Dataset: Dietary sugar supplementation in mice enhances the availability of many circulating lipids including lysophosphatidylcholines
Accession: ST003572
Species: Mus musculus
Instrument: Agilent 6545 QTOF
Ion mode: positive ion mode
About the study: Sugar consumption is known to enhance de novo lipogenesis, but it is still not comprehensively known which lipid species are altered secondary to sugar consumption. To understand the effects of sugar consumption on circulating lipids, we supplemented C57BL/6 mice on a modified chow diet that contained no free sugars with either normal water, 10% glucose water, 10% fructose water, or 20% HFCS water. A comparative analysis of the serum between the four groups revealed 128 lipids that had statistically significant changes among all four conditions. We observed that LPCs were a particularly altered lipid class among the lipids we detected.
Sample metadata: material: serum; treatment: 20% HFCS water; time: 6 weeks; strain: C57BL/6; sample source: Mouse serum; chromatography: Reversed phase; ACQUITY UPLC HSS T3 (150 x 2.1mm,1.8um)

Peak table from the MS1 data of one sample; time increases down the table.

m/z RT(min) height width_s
579.4 20.11 3.7e2 6
668.6 20.12 1.1e3 6
220.9 20.13 4.2e2 28
642.6 20.15 5.6e2 17
820.6 20.17 1.6e3 3
242.9 20.17 5.2e2 24
846.7 20.20 3.7e2 3
836.6 20.22 4.7e2 8
852.7 20.22 3.8e2 5
780.7 20.23 4.8e2 5
885.8 20.23 4.1e2 3
834.7 20.24 4.2e2 4
484.4 20.24 3.7e2 9
288.9 20.25 4.5e2 26
716.4 20.27 3.7e2 28
283.3 20.32 8.6e2 21
242.9 20.34 4.0e2 4
221.0 20.34 4.0e2 8
766.6 20.36 4.3e2 3
688.6 20.36 8.7e2 7
666.6 20.36 5.1e2 6
1079.9 20.38 1.1e3 4
416.4 20.38 3.6e2 6
769.6 20.39 5.2e2 5
850.7 20.41 3.7e2 5
771.6 20.42 8.8e2 8
656.6 20.42 4.7e2 5
837.7 20.43 5.3e2 8
782.6 20.43 3.5e2 4
615.6 20.45 9.1e2 5
815.7 20.46 1.0e3 9
694.7 20.46 8.0e2 7
680.7 20.47 1.3e3 7
593.6 20.47 1.1e3 6
617.5 20.47 3.7e2 5
797.6 20.51 4.4e2 7
283.3 20.55 8.2e2 23
955.8 20.56 5.9e2 9
416.4 20.57 3.6e2 3
671.5 20.59 1.7e3 5
